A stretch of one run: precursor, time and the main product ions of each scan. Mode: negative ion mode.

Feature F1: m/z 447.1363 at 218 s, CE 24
{"peaks": {"447.1350": 100, "416.8130": 5, "88.0759": 5, "119.9623": 5, "228.2757": 4, "88.1180": 4, "99.8633": 4, "57.0613": 3}}

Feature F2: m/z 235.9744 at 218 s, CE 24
{"peaks": {"59.0125": 100, "191.9837": 7}}

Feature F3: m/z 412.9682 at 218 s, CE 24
{"peaks": {"168.9888": 100, "218.9860": 23, "368.9772": 17, "241.0079": 5, "270.2178": 5, "121.0546": 4, "98.0328": 4}}

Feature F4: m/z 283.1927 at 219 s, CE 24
{"peaks": {"281.2488": 100, "283.1929": 61, "97.0156": 51, "239.2022": 40, "264.1984": 33, "281.2227": 23, "77.9622": 21, "195.2190": 20, "59.0123": 19}}

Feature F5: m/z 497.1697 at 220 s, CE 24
{"peaks": {"497.1692": 100, "171.9831": 30, "465.4797": 14, "253.1859": 12, "243.9617": 12, "491.1884": 12, "410.6508": 11}}

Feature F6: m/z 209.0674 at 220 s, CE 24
{"peaks": {"209.0671": 100, "191.0567": 44, "119.9621": 43, "76.9685": 37, "177.8601": 36, "117.9455": 29, "193.0134": 28, "160.9393": 27, "100.9036": 27, "150.1471": 25, "131.1597": 24, "59.0126": 23}}

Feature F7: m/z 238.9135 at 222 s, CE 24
{"peaks": {"59.0125": 100, "194.9059": 17, "61.9869": 16, "116.9274": 13, "61.0167": 6, "60.0159": 6, "104.9166": 5, "77.9070": 5}}

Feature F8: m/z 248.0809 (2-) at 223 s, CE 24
{"peaks": {"248.0804": 100, "184.0017": 5, "383.1629": 3, "357.2473": 3, "304.8882": 3, "73.8238": 3, "172.1569": 3, "250.5180": 2, "57.6757": 2, "164.5863": 2, "149.8096": 2, "66.6716": 2, "56.5852": 2}}

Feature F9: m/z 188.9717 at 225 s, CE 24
{"peaks": {"160.9760": 100, "59.0124": 36, "159.0141": 33, "188.9714": 19, "118.9649": 18, "160.0162": 13, "163.0083": 11, "180.9564": 8}}

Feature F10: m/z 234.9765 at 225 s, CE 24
{"peaks": {"59.0125": 100, "191.9836": 8, "207.9526": 4}}

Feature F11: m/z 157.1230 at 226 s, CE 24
{"peaks": {"157.1227": 100, "115.9197": 46, "100.9324": 12, "59.0124": 11, "113.9251": 9, "113.0962": 8, "92.0745": 5, "139.0759": 4, "116.9274": 4, "99.9249": 3, "57.9743": 3, "130.0404": 3, "98.9385": 3}}

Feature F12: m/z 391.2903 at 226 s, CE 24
{"peaks": {"59.0126": 100, "184.1051": 16, "229.7796": 15, "74.9622": 13}}

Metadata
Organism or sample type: Homo sapiens
Instrument: Thermo Q Exactive Orbitrap
Preparation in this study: Cells extracted with cold methanol (2e6 cells/mL), 30 min at -20C, clarified by centrifugation. Reversed-phase UPLC HSS T3, Q Exactive Orbitrap, top10 DDA, positive and negative modes; LipidSearch.
Genotype: IFITM3 overexpression
Strain: K562
Material: cultured cells
This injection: chromatography: Reversed phase; ACQUITY UPLC HSS T3 (150 x 2.1mm,1.8um); group: K562 Oe-IFITM3
Data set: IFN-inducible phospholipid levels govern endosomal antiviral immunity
